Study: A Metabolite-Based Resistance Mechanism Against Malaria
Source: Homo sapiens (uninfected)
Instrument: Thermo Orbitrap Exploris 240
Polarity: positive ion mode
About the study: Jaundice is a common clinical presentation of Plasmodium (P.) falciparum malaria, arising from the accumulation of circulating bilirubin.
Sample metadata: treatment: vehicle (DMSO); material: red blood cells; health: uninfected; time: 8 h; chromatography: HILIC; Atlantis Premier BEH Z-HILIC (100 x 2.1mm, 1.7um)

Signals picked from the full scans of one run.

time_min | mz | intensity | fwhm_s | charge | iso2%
15.56 | 843.9995 | 4.5e5 | 8 | - | -
15.56 | 800.2077 | 2.4e5 | 10 | - | -
15.56 | 813.3202 | 1.4e5 | 13 | - | -
15.56 | 847.9394 | 1.1e5 | 6 | - | -
15.56 | 88.5855 | 9.0e4 | 11 | - | -
15.58 | 837.9966 | 3.5e5 | 4 | - | -
15.58 | 799.5795 | 3.3e5 | 6 | - | -
15.58 | 800.1017 | 3.2e5 | 9 | - | -
15.58 | 844.6070 | 2.9e5 | 10 | - | -
15.58 | 805.7408 | 2.8e5 | 6 | - | -
15.58 | 794.1558 | 2.7e5 | 12 | - | -
15.58 | 850.1117 | 2.1e5 | 8 | - | -
15.58 | 850.0566 | 2.0e5 | 6 | - | -
15.58 | 795.4730 | 1.9e5 | 18 | - | -
15.58 | 795.1044 | 1.2e5 | 11 | - | -
15.58 | 896.3477 | 1.2e5 | 9 | - | -
15.59 | 844.7198 | 3.3e5 | 5 | - | -
15.59 | 185.9830 | 2.9e5 | 110 | - | -
15.59 | 795.0514 | 2.5e5 | 12 | - | -
15.59 | 887.1730 | 1.9e5 | 5 | - | -
15.59 | 796.5268 | 1.9e5 | 13 | - | -
15.59 | 721.5256 | 1.9e5 | 8 | - | -
15.59 | 793.2613 | 1.9e5 | 11 | - | -
15.59 | 798.5785 | 1.9e5 | 28 | - | -
15.59 | 802.3140 | 1.7e5 | 8 | - | -
15.59 | 756.5995 | 1.6e5 | 12 | - | -
15.59 | 794.2086 | 1.5e5 | 6 | - | -
15.59 | 846.1059 | 1.2e5 | 11 | - | -
15.59 | 886.2896 | 1.1e5 | 7 | - | -
15.59 | 846.4939 | 8.3e4 | 6 | - | -
15.61 | 889.7043 | 4.8e5 | 21 | - | -
15.61 | 794.6826 | 4.1e5 | 8 | - | -
15.61 | 843.0542 | 3.2e5 | 7 | - | -
15.61 | 894.2889 | 2.9e5 | 9 | - | -
15.61 | 794.5767 | 2.7e5 | 6 | - | -
15.61 | 843.2188 | 2.7e5 | 5 | - | -
15.61 | 798.6321 | 2.5e5 | 4 | - | -
15.61 | 759.0996 | 2.0e5 | 12 | - | -
15.61 | 845.0515 | 1.9e5 | 6 | 1 | -
15.61 | 755.1987 | 1.8e5 | 9 | - | -
15.61 | 758.2997 | 1.8e5 | 8 | - | -
15.61 | 892.5264 | 1.5e5 | 23 | - | -
15.61 | 892.7043 | 1.3e5 | 14 | - | -
15.61 | 802.1013 | 1.3e5 | 6 | - | -
15.61 | 885.3503 | 1.2e5 | 6 | - | -
15.61 | 98.9548 | 7.2e4 | 5 | - | -
15.62 | 721.3350 | 5.5e5 | 32 | - | -
15.62 | 890.1163 | 2.7e5 | 16 | - | -
15.62 | 892.4106 | 2.0e5 | 15 | - | -
15.62 | 798.9453 | 1.9e5 | 36 | - | -
15.62 | 758.4511 | 1.9e5 | 6 | - | -
15.62 | 843.2747 | 1.8e5 | 11 | - | -
15.62 | 802.3654 | 1.7e5 | 25 | - | -
15.62 | 794.1033 | 1.7e5 | 24 | - | -
15.62 | 858.0596 | 1.4e5 | 10 | 3 | -
15.64 | 805.5294 | 3.3e5 | 3 | - | -
15.64 | 800.3140 | 2.7e5 | 18 | - | -
15.64 | 765.5036 | 2.0e5 | 20 | - | -
15.64 | 837.3321 | 1.5e5 | 8 | - | -
15.64 | 762.1979 | 1.5e5 | 6 | - | -
15.65 | 842.3329 | 3.7e5 | 16 | - | -
15.65 | 890.2924 | 2.0e5 | 17 | - | -
15.65 | 844.8853 | 1.8e5 | 27 | - | -
15.65 | 759.7985 | 1.7e5 | 10 | - | -
15.65 | 839.2764 | 1.5e5 | 14 | - | -
15.65 | 688.5926 | 1.5e5 | 5 | - | -
15.65 | 888.5853 | 1.5e5 | 9 | - | -
15.65 | 897.7600 | 1.1e5 | 6 | - | -
15.65 | 885.2913 | 9.6e4 | 5 | - | -
15.67 | 298.1868 | 3.5e5 | 10 | - | -
15.67 | 887.9380 | 2.2e5 | 10 | - | -
15.67 | 888.4702 | 2.0e5 | 7 | 1 | -
15.67 | 896.9997 | 1.8e5 | 5 | - | -
15.67 | 849.4446 | 9.1e4 | 5 | - | -
15.68 | 858.6167 | 1.7e5 | 12 | - | -
15.68 | 845.1650 | 1.6e5 | 7 | - | -
15.70 | 798.1049 | 3.1e5 | 17 | - | -
15.70 | 759.7524 | 2.7e5 | 7 | - | -
15.70 | 839.8328 | 1.8e5 | 29 | - | -
15.70 | 805.8457 | 1.6e5 | 15 | - | -
15.71 | 800.1550 | 2.8e5 | 3 | - | -
15.71 | 799.9440 | 2.4e5 | 7 | - | -
15.71 | 813.0575 | 1.8e5 | 7 | - | -
15.71 | 794.4734 | 1.5e5 | 6 | - | -
15.73 | 846.9967 | 2.6e5 | 22 | - | -
15.73 | 896.7604 | 2.5e5 | 6 | - | -
15.73 | 797.6851 | 2.4e5 | 20 | - | -
15.73 | 794.2070 | 2.2e5 | 7 | - | -
15.73 | 765.4024 | 2.0e5 | 8 | - | -
15.73 | 849.2185 | 1.3e5 | 5 | - | -
15.73 | 794.3144 | 1.2e5 | 8 | - | -
15.73 | 151.0962 | 1.2e5 | 11 | - | -
15.73 | 795.1572 | 9.9e4 | 7 | - | -
15.74 | 757.6517 | 4.4e5 | 22 | - | -
15.74 | 793.8931 | 2.3e5 | 12 | - | -
15.74 | 888.8770 | 1.6e5 | 4 | - | -
15.74 | 812.9513 | 1.4e5 | 4 | - | -
15.74 | 858.5047 | 1.2e5 | 9 | - | -
15.76 | 896.5851 | 4.3e5 | 19 | - | -
15.76 | 838.3315 | 2.7e5 | 11 | - | -
